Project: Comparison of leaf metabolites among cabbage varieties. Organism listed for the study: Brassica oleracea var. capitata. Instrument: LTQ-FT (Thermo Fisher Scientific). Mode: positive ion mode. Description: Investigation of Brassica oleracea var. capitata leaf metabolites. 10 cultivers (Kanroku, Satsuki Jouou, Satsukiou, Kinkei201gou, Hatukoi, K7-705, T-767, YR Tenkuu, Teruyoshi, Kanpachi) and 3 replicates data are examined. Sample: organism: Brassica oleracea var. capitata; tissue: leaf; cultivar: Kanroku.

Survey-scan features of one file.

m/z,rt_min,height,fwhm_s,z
223.480,14.22,6.4e3,27,-
266.233,14.25,2.7e4,9,-
320.134,14.25,2.4e4,19,-
428.190,14.25,1.6e4,24,-
413.199,14.25,1.2e4,16,-
380.038,14.25,9.6e3,18,-
308.000,14.27,1.2e4,29,-
812.415,14.27,9.9e3,27,-
1104.705,14.27,7.4e3,22,-
612.290,14.27,6.3e3,33,-
143.118,14.27,6.1e3,20,-
294.264,14.30,8.9e3,14,-
657.265,14.30,6.7e3,14,-
337.160,14.35,2.9e4,19,-
249.206,14.35,1.8e4,32,-
1121.729,14.35,9.9e3,27,-
337.158,14.35,6.5e3,21,-
474.106,14.37,1.8e4,8,-
195.088,14.37,7.4e3,20,-
198.185,14.40,1.1e4,24,-
365.191,14.40,8.5e3,16,-
551.853,14.43,2.0e4,18,-
191.121,14.43,7.8e3,8,-
469.347,14.46,6.9e3,16,-
380.022,14.48,1.4e4,160,-
224.185,14.48,1.1e4,12,-
294.264,14.48,9.3e3,13,-
412.185,14.53,4.5e4,11,1
654.238,14.53,3.1e4,6,-
551.351,14.53,2.5e4,98,-
249.206,14.53,1.3e4,20,-
811.905,14.53,1.1e4,11,-
198.185,14.53,8.6e3,9,-
166.084,14.56,1.8e4,5,-
191.121,14.56,1.5e4,11,-
1139.650,14.56,1.5e4,74,-
1125.685,14.56,1.1e4,48,-
308.000,14.56,9.5e3,12,-
163.090,14.58,1.1e4,11,-
485.213,14.61,2.3e4,6,-
311.140,14.64,2.7e4,10,-
311.136,14.64,2.2e4,7,-
381.035,14.66,2.1e4,25,-
207.115,14.69,4.3e4,9,-
684.249,14.69,4.2e4,11,-
1495.795,14.69,2.9e4,12,-
1140.652,14.69,1.7e4,26,-
195.088,14.69,1.3e4,15,-
1102.620,14.69,1.1e4,26,-
726.359,14.72,3.8e4,14,-
199.029,14.72,1.2e4,26,-
677.103,14.76,4.7e4,7,-
482.089,14.87,2.3e4,10,-
385.106,14.87,1.3e4,8,-
495.113,14.87,1.1e4,29,-
198.185,14.87,1.0e4,20,-
382.029,14.90,2.0e4,52,-
541.281,14.90,1.3e4,22,-
224.185,14.90,1.2e4,29,-
443.210,14.92,4.1e4,12,-
429.132,14.92,2.6e4,8,-
294.264,14.92,1.1e4,71,-
540.594,14.92,6.6e3,14,-
249.206,14.95,1.6e4,14,-
308.000,14.99,1.1e4,20,-
1104.705,14.99,7.0e3,40,-
811.877,14.99,6.1e3,17,-
381.035,15.02,2.1e4,23,-
536.197,15.05,3.4e4,12,-
382.029,15.05,1.5e4,9,-
324.207,15.05,8.8e3,27,-
818.914,15.08,1.7e4,30,-
607.264,15.08,1.1e4,8,-
221.092,15.08,8.3e3,15,-
207.159,15.08,7.1e3,15,-
379.038,15.12,5.3e4,31,-
249.206,15.12,1.9e4,13,-
346.095,15.12,1.8e4,6,-
220.117,15.12,1.3e4,13,-
412.195,15.12,1.1e4,13,-
391.284,15.12,1.1e4,10,-
220.114,15.12,8.8e3,7,-
811.900,15.12,7.2e3,34,-
318.153,15.15,1.4e4,10,-
199.029,15.15,8.2e3,16,-
1121.731,15.15,7.2e3,35,-
224.185,15.17,1.4e4,15,-
236.184,15.22,5.1e4,46,-
354.075,15.22,2.5e4,12,-
382.029,15.22,1.4e4,21,-
308.000,15.22,8.7e3,15,-
266.228,15.22,6.7e3,77,-
412.196,15.24,3.0e4,6,-
354.070,15.24,1.9e4,10,-
356.074,15.24,1.6e4,9,-
746.235,15.24,1.2e4,12,-
318.154,15.27,3.8e4,6,-
378.039,15.27,3.1e4,29,-
266.233,15.27,3.0e4,10,-
812.418,15.27,8.6e3,36,-
